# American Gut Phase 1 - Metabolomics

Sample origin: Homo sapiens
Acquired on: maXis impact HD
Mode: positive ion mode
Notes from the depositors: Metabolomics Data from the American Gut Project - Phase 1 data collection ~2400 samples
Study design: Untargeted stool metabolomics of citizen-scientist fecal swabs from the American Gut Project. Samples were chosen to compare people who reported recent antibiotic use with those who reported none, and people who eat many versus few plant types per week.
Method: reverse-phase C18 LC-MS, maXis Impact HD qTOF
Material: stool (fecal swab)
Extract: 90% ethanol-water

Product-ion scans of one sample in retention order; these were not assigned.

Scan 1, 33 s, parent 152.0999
89.058 100
90.063 24
107.071 9
108.042 9
108.064 9
128.022 10
129.075 12
129.958 8
134.946 9

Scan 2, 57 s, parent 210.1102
77.063 8
87.043 34
89.058 26
101.061 7
103.039 94
107.048 12
107.068 7
131.068 11
133.084 10
147.065 13
163.098 100
164.103 23
165.075 12
165.103 10
179.962 11
180.985 5
190.938 9
191.131 12
192.105 23
195.111 9

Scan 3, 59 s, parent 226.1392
103.036 18
131.070 4
133.957 6
152.021 4
163.057 5
163.094 28
182.961 5
183.132 5
190.046 4
191.027 4
191.090 41
202.999 4
206.939 7
207.051 5
207.079 4
209.101 100
219.016 7
220.923 4

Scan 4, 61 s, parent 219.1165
113.062 9
124.053 15
125.987 10
132.107 13
160.001 10
171.950 18
173.016 13
176.002 11
202.110 14
217.104 100
219.113 46

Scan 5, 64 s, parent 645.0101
120.102 17
338.169 45
372.035 17
376.927 19
383.163 19
429.309 27
437.802 17
557.122 19
557.897 17
563.866 16
581.966 20
583.039 26
588.883 17
603.025 26
645.012 100

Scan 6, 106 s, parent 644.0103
185.121 2
287.025 3
331.799 3
342.194 2
424.011 3
426.111 3
452.830 4
466.897 3
478.240 3
487.906 3
494.868 3
514.944 2
535.871 4
547.032 3
548.814 3
563.966 2
567.876 3
574.843 3
577.225 3
585.456 4
596.839 4
604.700 3
605.052 3
611.415 4
625.415 4
641.005 10
641.519 3
644.012 100

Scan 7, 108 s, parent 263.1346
88.074 8
91.053 7
95.083 6
99.985 7
116.972 8
135.087 10
172.075 6
199.047 8
203.048 9
218.964 5
219.127 9
226.039 6
239.017 6
253.094 6
261.131 100
263.133 40

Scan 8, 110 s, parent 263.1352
217.037 2
229.272 2
236.991 3
244.099 2
259.085 2
260.997 2
261.130 100
263.137 28

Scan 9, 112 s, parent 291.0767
95.088 10
99.045 9
130.015 10
133.019 9
142.976 9
144.102 9
158.064 10
163.059 7
177.043 22
177.076 7
189.041 11
198.955 7
207.944 7
213.063 7
221.074 16
231.083 7
240.996 6
246.923 7
247.096 8
251.077 22
272.086 8
273.101 7
276.123 8
278.027 10
280.919 11
285.056 7
289.093 100
291.077 96

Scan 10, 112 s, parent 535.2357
172.977 5
214.840 5
257.106 9
261.134 18
263.126 5
293.089 6
297.038 4
297.091 100
298.100 12
299.105 5
307.046 6
322.368 6
323.136 4
337.025 5
342.050 6
343.977 7
350.923 6
358.774 7
390.781 4
390.812 5
414.014 5
415.255 6
430.851 5
461.279 7
465.872 6
490.947 4
491.852 8
497.887 4

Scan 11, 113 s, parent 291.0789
84.961 7
115.008 12
132.015 8
133.016 24
177.046 9
190.050 7
193.100 6
195.055 9
202.909 6
203.057 6
205.043 7
208.040 9
221.069 15
229.085 6
231.083 6
232.086 6
240.102 8
247.109 7
251.076 10
253.058 7
265.090 23
266.910 8
273.131 7
274.125 6
275.118 7
283.921 7
289.091 86
291.079 100

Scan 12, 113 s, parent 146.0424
104.008 7
111.022 8
113.033 17
115.005 5
122.018 17
124.019 9
126.046 45
129.026 13
132.982 10
133.031 37
135.050 30
141.048 6
142.037 9
143.013 10
146.042 100
